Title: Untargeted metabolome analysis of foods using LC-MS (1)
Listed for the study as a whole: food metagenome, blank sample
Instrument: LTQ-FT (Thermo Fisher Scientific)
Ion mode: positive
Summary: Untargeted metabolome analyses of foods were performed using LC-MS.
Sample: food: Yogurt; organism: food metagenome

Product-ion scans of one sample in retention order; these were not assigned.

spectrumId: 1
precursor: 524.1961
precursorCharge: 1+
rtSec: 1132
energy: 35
mz: [162.892,165.099,182.030,324.952,342.981,506.343]
intensity: [4,15,100,18,16,2]

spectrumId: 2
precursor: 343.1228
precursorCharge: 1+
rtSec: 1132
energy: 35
mz: [162.956,174.833,181.010,255.047,271.002,291.023,292.787,320.398,324.305,324.911,326.029,327.392,334.148,335.245]
intensity: [10,3,7,4,4,3,3,4,9,100,5,11,13,8]

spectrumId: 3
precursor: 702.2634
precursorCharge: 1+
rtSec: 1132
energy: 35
mz: [295.835,336.917,381.187,408.201,444.192,475.288,522.100,528.296,530.810,559.421,616.685,631.950,642.262]
intensity: [25,23,23,18,16,21,35,66,63,100,18,79,29]

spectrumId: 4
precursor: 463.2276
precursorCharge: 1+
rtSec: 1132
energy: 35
mz: [213.206,332.241,349.266,355.120,372.937,381.805,389.901,402.263,441.798,445.031,445.861,451.896,453.921,454.734]
intensity: [84,23,16,16,29,43,21,18,100,33,18,28,63,23]

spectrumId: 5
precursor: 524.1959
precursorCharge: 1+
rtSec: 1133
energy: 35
mz: [162.829,164.939,181.988,324.906,342.888]
intensity: [5,15,100,20,9]

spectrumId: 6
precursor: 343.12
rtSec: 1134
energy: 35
mz: [162.963,180.936,181.890,270.760,294.175,305.829,306.895,324.918,326.167,327.131,331.741,333.794,334.694,336.741]
intensity: [10,5,4,3,3,3,4,100,4,6,57,5,6,4]

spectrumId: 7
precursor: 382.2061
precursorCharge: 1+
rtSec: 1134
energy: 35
mz: [131.980,162.836,197.002,214.907,220.154,232.775,250.200,250.935,342.003,363.968,372.677]
intensity: [100,8,9,6,14,12,5,17,3,3,3]

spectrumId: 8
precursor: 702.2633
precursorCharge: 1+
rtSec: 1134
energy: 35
mz: [243.155,440.215,685.490]
intensity: [99,100,85]

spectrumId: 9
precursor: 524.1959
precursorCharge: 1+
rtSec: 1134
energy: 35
mz: [163.946,165.018,166.071,182.019,183.058,324.354,324.974,325.913,343.123,344.088,354.212,427.074,471.780,515.588]
intensity: [5,19,8,100,51,4,15,9,11,13,11,6,4,4]

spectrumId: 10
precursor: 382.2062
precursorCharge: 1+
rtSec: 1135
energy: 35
mz: [131.965,162.825,197.042,214.928,220.104,232.809,250.717,363.995,372.970]
intensity: [100,14,7,7,22,16,31,4,4]

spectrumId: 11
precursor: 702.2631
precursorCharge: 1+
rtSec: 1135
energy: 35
mz: [243.256,360.053,393.311,435.246,439.521,457.474,582.244,584.087,586.199,587.067,597.321,604.269,656.685,684.507]
intensity: [14,60,18,25,21,100,16,28,15,14,25,96,23,35]

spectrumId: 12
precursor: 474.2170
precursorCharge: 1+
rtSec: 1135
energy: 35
mz: [144.822,162.914,271.043,288.756,324.855,342.839,350.888,456.162]
intensity: [3,26,3,2,100,52,2,4]

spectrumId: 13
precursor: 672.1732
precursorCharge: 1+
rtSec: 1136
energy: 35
mz: [312.067,330.203,532.966,564.024,654.160]
intensity: [6,100,2,5,3]

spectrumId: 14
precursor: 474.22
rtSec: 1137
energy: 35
mz: [144.884,162.828,271.056,289.016,306.715,324.853,342.274,342.963,456.041]
intensity: [9,36,3,2,5,100,6,56,5]

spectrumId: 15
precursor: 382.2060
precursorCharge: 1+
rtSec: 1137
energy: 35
mz: [132.050,162.854,196.978,214.992,220.091,232.885,250.855,363.903,367.817,373.291]
intensity: [100,8,6,10,16,16,26,3,2,5]

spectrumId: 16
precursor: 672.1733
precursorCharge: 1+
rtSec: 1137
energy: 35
mz: [312.170,330.155,610.047,654.284]
intensity: [8,100,2,2]

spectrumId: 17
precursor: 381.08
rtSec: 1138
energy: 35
mz: [131.861,219.243,225.881,249.171,250.232,263.250,291.212,291.830,308.292,338.374,345.332,363.283,369.010,372.050]
intensity: [22,9,15,100,5,8,6,6,7,22,5,25,15,18]

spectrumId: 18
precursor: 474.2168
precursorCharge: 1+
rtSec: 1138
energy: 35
mz: [144.838,162.796,180.952,271.155,288.927,306.859,324.829,342.919,455.911]
intensity: [5,30,4,3,7,6,100,62,2]

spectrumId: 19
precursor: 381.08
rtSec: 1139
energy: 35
mz: [203.215,226.911,249.058,249.924,253.066,264.871,290.800,297.011,321.235,345.121,363.249,365.734,368.271,374.348]
intensity: [14,11,100,6,7,5,6,7,34,16,31,10,61,54]

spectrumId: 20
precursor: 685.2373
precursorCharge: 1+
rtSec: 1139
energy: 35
mz: [315.345,324.809,342.697,364.115,469.352,493.916,515.239,595.942,602.511,626.368,649.146,651.384,667.986,677.533]
intensity: [10,22,14,13,35,13,10,20,28,18,12,25,100,28]

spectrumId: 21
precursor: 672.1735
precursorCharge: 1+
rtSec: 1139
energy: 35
mz: [312.232,330.159]
intensity: [6,100]

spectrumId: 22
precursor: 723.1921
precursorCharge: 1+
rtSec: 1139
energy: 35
mz: [315.630,659.599]
intensity: [32,100]

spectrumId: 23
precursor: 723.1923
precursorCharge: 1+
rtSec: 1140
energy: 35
mz: [259.136,381.152,448.734,495.022,592.735,623.115,672.038,676.586,713.243]
intensity: [27,100,37,15,13,49,36,45,42]

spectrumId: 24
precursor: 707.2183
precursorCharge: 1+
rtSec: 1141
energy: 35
mz: [298.276,365.168,505.481,506.366,688.523]
intensity: [2,100,4,4,3]

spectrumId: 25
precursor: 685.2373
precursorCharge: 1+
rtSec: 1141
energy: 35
mz: [289.103,324.928,343.059,514.337,587.753,626.914,676.407]
intensity: [44,11,27,11,24,100,39]

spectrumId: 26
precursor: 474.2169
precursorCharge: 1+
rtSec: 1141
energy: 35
mz: [162.856,163.962,180.802,272.058,308.045,324.844,325.803,343.169,344.087,400.249,402.389,431.422,457.038,458.947]
intensity: [20,14,5,11,5,69,100,42,52,13,3,8,19,3]

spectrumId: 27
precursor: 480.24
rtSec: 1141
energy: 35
mz: [258.060,355.319,356.224,373.344,392.438,426.174,427.451,454.316,455.395,460.044,462.962,471.789,472.401,474.431]
intensity: [14,9,6,12,3,4,5,4,14,4,12,100,56,3]

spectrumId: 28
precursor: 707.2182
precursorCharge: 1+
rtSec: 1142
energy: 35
mz: [365.207,487.430,505.356,506.324,507.510,567.199]
intensity: [100,3,5,10,8,2]

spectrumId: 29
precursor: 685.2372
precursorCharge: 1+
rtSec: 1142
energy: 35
mz: [289.207,326.017,343.268,364.215,431.131,438.013,451.495,562.189,566.223,586.858,650.076,658.841,662.357,668.125]
intensity: [22,41,65,57,56,22,29,36,97,86,47,40,72,100]

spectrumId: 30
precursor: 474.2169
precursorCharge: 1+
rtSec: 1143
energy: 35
mz: [163.161,164.076,180.797,181.906,270.876,305.854,306.937,324.937,325.970,342.869,343.975,379.288,413.501,463.007]
intensity: [9,16,10,5,6,8,4,100,88,44,62,13,6,5]

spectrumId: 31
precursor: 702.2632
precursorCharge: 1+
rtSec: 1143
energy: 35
mz: [248.069,291.275,309.334,329.357,365.331,457.495,532.249,594.579,604.439,605.578,683.078,684.748,685.965,686.608]
intensity: [24,32,21,22,21,66,19,31,100,66,27,43,28,38]

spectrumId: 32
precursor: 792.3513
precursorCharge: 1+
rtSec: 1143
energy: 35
mz: [267.110,447.283,465.263,574.329,592.305,593.422,609.321,610.352,627.341,728.262,739.501,756.418,774.428,775.388]
intensity: [4,8,100,7,21,12,5,9,22,6,15,4,90,6]

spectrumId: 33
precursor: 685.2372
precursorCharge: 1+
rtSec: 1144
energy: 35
mz: [324.876,343.019,408.097,444.333,486.943,504.935,566.950,596.120,648.846,667.003]
intensity: [11,100,6,8,4,7,3,4,9,44]

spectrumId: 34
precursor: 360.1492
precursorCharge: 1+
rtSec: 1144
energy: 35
mz: [288.709,306.213,306.974,324.896,342.247,342.921,347.659]
intensity: [2,7,7,24,15,100,2]

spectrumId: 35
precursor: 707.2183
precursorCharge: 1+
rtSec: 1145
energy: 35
mz: [297.320,365.185,488.324,498.321,505.557,506.421,507.181,566.954,585.338]
intensity: [2,100,2,2,13,21,3,3,6]

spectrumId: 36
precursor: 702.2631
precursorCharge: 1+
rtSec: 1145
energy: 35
mz: [274.038,359.016,360.659,552.879,571.119,582.983,604.143,605.332,614.875,685.225,686.448]
intensity: [13,9,15,25,9,9,23,20,6,30,100]

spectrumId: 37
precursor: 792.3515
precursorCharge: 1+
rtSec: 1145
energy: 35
mz: [447.200,465.263,509.287,574.157,592.456,593.453,609.366,610.234,627.388,710.435,739.247,757.496,774.370,775.369]
intensity: [8,100,9,6,22,12,7,11,30,5,18,9,90,5]

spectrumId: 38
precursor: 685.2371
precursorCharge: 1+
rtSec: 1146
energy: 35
mz: [325.098,342.923,428.673,486.887,504.653,513.529,528.300,594.371,603.815,626.584,630.217,639.504,649.026,666.869]
intensity: [13,59,18,26,36,10,8,10,9,17,5,19,26,100]

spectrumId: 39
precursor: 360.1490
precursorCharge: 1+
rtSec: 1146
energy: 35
mz: [162.901,306.666,324.939,342.870]
intensity: [3,8,16,100]

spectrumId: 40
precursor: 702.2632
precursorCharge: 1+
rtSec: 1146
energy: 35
mz: [232.866,430.315,457.307,522.927,536.398,583.566,588.508,589.706,654.865,685.036,686.389,691.541]
intensity: [19,28,15,25,16,11,67,16,77,100,50,99]

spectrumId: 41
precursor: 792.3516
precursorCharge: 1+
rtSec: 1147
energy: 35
mz: [267.215,429.284,447.341,465.244,592.250,593.317,610.074,627.360,728.190,739.363,756.406,757.234,774.421,775.304]
intensity: [8,6,12,100,14,5,10,13,5,10,9,9,93,10]

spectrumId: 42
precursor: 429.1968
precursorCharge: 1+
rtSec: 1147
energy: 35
mz: [157.072,184.966,245.201,263.919,282.222,342.284,411.181,413.791]
intensity: [8,13,100,5,10,16,18,2]

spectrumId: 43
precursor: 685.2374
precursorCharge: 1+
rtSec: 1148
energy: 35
mz: [324.806,343.040,468.723,486.574,504.900,521.342,528.340,587.248,621.096,626.471,636.906,648.716,666.659,667.307]
intensity: [53,67,9,15,24,18,16,14,15,11,16,64,100,76]

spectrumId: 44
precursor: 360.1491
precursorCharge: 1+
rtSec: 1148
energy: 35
mz: [162.942,306.175,306.883,324.090,324.851,341.692,342.945,351.840]
intensity: [3,2,8,4,21,3,100,2]

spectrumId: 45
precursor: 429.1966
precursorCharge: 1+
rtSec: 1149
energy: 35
mz: [157.072,184.971,245.178,282.262,342.217,411.396]
intensity: [6,19,100,8,17,20]

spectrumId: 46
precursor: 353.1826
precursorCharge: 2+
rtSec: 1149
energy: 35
mz: [173.106,201.062,253.190,335.005,505.334]
intensity: [15,34,6,2,100]

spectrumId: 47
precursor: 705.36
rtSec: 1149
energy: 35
mz: [297.339,337.113,362.428,384.317,487.147,497.348,505.353,533.653,584.392,661.369,669.491,678.240,687.423]
intensity: [19,3,4,3,5,3,100,18,12,2,3,2,14]

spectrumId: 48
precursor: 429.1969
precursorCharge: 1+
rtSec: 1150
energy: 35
mz: [157.056,184.975,245.169,264.187,282.223,342.130,396.406,411.205]
intensity: [4,18,100,3,10,21,3,16]

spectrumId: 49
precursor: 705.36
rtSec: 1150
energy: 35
mz: [297.257,337.198,384.277,487.321,497.329,505.271,533.493,584.439,687.412,688.694]
intensity: [22,4,2,3,5,100,27,14,12,2]

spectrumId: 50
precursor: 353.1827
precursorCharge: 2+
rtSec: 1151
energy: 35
mz: [173.082,201.091,253.209,335.094,503.558,505.275]
intensity: [15,36,5,4,2,100]

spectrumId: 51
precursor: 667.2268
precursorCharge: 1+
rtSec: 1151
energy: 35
mz: [324.327,325.102,427.416,466.421,478.382,487.031,504.918,521.300,548.967,586.866,606.932,648.768,649.374,650.343]
intensity: [31,56,100,32,26,82,45,48,18,41,29,67,27,93]

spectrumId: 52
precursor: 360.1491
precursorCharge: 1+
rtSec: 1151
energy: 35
mz: [270.917,290.769,307.765,315.190,323.012,325.211,325.926,343.203,344.070,352.252]
intensity: [2,3,9,4,2,4,31,25,100,4]

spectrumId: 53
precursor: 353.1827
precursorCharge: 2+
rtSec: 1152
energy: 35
mz: [173.106,201.051,232.943,253.152,335.112,505.321]
intensity: [13,39,3,8,3,100]

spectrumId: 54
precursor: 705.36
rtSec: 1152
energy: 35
mz: [297.266,337.374,384.277,487.328,505.353,533.518,534.318,548.552,584.456,687.229]
intensity: [18,3,3,5,100,22,6,2,12,13]

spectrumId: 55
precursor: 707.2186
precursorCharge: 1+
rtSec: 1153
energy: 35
mz: [265.822,297.299,298.315,365.198,366.362,497.193,506.143,507.394,515.840,536.640,550.149,644.455,663.686,689.386]
intensity: [3,6,7,100,70,4,17,46,3,11,5,3,6,5]

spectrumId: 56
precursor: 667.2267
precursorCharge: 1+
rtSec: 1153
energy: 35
mz: [342.652,365.235,539.554,547.122,649.468,650.804]
intensity: [28,23,46,64,100,60]

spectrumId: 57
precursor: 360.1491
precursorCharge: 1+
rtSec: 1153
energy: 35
mz: [181.044,265.005,289.683,325.874,342.924,343.895,353.321]
intensity: [2,10,6,8,14,100,43]

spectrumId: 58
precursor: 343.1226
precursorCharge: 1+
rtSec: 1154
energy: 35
mz: [162.945,180.862,184.976,245.096,271.082,306.792,320.292,324.891,325.664,327.092,332.372,335.178]
intensity: [6,6,4,4,3,3,2,100,3,33,3,6]

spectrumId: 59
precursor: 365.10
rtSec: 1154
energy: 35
mz: [185.097,203.107,247.126,275.197,305.199,319.218,329.044,347.133,355.990,356.820]
intensity: [2,18,3,4,100,3,2,71,10,2]

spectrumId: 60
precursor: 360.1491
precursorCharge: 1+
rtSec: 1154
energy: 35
mz: [271.102,280.055,290.053,301.086,325.241,326.018,331.206,343.729,349.102,352.019,353.182]
intensity: [3,5,2,3,7,9,3,100,4,16,21]

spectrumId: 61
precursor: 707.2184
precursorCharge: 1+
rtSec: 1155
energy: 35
mz: [297.211,365.139,366.142,384.268,415.340,496.514,506.370,507.377,508.242,515.126]
intensity: [5,100,26,5,3,3,8,16,3,2]

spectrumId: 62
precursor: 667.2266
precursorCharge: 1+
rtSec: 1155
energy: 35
mz: [323.868,325.141,342.817,466.309,486.717,505.024,522.896,603.109,606.654,609.342,622.272,648.529,649.154,650.281]
intensity: [27,17,10,13,39,10,9,28,26,15,20,44,100,17]

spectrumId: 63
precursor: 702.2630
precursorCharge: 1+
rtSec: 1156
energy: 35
mz: [225.118,403.093,421.937,540.234,567.485,603.977,684.987]
intensity: [25,17,44,44,36,56,100]

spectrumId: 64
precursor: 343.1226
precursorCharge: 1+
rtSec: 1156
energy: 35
mz: [162.869,180.790,270.927,306.670,323.020,324.392,325.069,327.020,327.976]
intensity: [15,5,3,8,9,34,100,29,4]

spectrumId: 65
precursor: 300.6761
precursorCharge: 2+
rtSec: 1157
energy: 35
mz: [143.086,170.907,242.237,256.270,274.192,277.804,289.274,291.770,295.094,327.245,414.307,430.335,431.364,529.463]
intensity: [13,19,6,37,4,10,3,29,4,6,8,100,14,5]

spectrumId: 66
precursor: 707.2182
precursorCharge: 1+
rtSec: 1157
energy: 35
mz: [297.285,298.172,365.180,366.298,496.402,497.434,498.379,499.227,505.924,507.213,508.278,515.465,671.519,689.236]
intensity: [4,3,100,31,3,4,4,5,8,37,5,4,4,3]

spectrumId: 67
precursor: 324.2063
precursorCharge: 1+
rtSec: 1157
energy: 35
mz: [212.077,268.134]
intensity: [2,100]

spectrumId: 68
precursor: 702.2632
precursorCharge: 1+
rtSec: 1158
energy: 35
mz: [356.657,360.260,400.296,480.063,521.899,538.795,547.759,579.766,638.520,655.925,684.343,685.071,692.698,693.612]
intensity: [100,60,13,28,94,26,54,28,34,16,95,67,48,51]

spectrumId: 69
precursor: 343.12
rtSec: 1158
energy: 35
mz: [162.887,181.088,185.082,203.201,245.114,270.955,288.940,306.710,325.066,334.308]
intensity: [11,6,2,3,3,4,3,9,100,3]

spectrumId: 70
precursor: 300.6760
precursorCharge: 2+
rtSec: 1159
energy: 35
mz: [142.949,170.949,242.140,256.305,274.127,277.681,282.813,291.847,327.313,414.300,430.346,431.404,483.313,529.358]
intensity: [12,18,6,32,5,7,3,25,4,6,100,14,3,8]

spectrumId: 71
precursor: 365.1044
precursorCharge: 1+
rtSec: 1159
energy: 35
mz: [185.092,203.122,245.113,274.922,276.207,305.111,321.263,335.191,347.214]
intensity: [5,13,6,3,2,89,2,3,100]

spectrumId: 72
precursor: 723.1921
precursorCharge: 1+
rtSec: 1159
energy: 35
mz: [382.091,426.895,481.354,556.029,591.624,663.730]
intensity: [25,100,7,11,14,50]

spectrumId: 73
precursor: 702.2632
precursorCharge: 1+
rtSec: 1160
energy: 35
mz: [292.228,360.141,510.394,528.415,531.193,614.443,623.891,638.642,667.371,684.880]
intensity: [14,12,10,29,38,14,8,9,40,100]

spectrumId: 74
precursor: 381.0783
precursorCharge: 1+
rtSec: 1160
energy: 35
mz: [131.883,173.110,290.752,292.712,343.179,345.304,349.149,352.264,363.146,371.957,374.867]
intensity: [11,4,11,8,31,8,20,13,21,100,79]

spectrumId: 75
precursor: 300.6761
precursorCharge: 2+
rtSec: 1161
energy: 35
mz: [143.026,170.900,242.042,256.278,265.117,274.181,277.808,291.799,295.019,327.260,414.352,430.337,431.316,529.511]
intensity: [15,20,7,33,4,9,11,28,3,6,6,100,19,6]

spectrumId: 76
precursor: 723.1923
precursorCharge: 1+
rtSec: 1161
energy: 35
mz: [381.133,382.136,413.826,448.462,616.098,688.375,694.652,705.635]
intensity: [36,48,13,63,80,21,100,83]

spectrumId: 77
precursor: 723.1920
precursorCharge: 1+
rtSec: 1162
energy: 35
mz: [381.228,403.452,557.209,622.919,643.699]
intensity: [100,17,33,18,17]

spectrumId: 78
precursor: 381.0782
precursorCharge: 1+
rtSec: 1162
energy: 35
mz: [226.009,279.028,291.286,317.096,336.735,352.103,356.089,362.871]
intensity: [11,15,8,28,9,34,100,87]

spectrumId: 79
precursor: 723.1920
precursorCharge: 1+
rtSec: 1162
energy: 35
mz: [338.352,377.916,381.198,382.269,523.198,552.232,566.405,567.265,583.034,623.832,626.524]
intensity: [6,18,100,71,76,42,11,18,34,8,15]

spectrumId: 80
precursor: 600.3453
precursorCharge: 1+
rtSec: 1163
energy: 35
mz: [310.145,327.188,379.328,384.325,386.298,397.232,414.378,429.323,511.431,529.438,565.476,570.482,582.374,583.337]
intensity: [8,55,13,9,18,16,77,11,39,47,55,30,100,13]

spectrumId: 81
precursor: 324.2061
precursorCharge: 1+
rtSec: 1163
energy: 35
mz: [212.189,268.185]
intensity: [4,100]

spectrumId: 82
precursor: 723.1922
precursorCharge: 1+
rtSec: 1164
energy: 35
mz: [381.469,614.288,706.795]
intensity: [100,63,38]

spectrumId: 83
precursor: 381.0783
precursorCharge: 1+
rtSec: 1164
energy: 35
mz: [114.902,262.998,317.211,321.034,362.968]
intensity: [18,55,100,84,28]

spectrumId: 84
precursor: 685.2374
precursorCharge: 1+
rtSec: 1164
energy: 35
mz: [326.074,344.114,451.214,527.341,529.499,536.786,571.451,587.120,622.486,648.965,650.182,655.391,668.165,669.598]
intensity: [24,25,20,26,23,20,100,21,22,22,25,26,82,34]

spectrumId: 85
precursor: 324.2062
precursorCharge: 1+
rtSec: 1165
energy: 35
mz: [212.113,268.217]
intensity: [3,100]

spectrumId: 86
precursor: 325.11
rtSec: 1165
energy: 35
mz: [120.961,162.819,268.190,269.234,270.917,297.302,307.109,315.820]
intensity: [3,19,99,100,4,6,11,6]

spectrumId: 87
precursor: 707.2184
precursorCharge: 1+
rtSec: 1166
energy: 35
mz: [365.174,505.292,506.355]
intensity: [100,3,10]

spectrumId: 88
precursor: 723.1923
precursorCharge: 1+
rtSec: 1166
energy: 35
mz: [381.244,582.408,587.446,641.041,700.542]
intensity: [100,12,7,6,27]

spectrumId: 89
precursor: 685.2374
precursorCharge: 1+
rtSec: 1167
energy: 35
mz: [324.746,325.390,326.104,343.815,369.115,493.798,528.218,562.847,563.819,578.976,588.293,606.209,648.709,667.816]
intensity: [32,26,14,38,18,26,23,49,100,29,9,11,22,28]

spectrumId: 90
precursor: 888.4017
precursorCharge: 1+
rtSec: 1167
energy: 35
mz: [425.481,583.887,635.488,636.138,653.422,671.380,689.417,706.357,714.385,724.493,742.545,852.908,870.328,871.499]
intensity: [7,17,21,6,17,20,91,7,6,17,100,12,35,21]

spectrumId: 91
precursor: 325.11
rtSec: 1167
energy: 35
mz: [162.876,212.200,268.120,269.249]
intensity: [3,2,100,36]
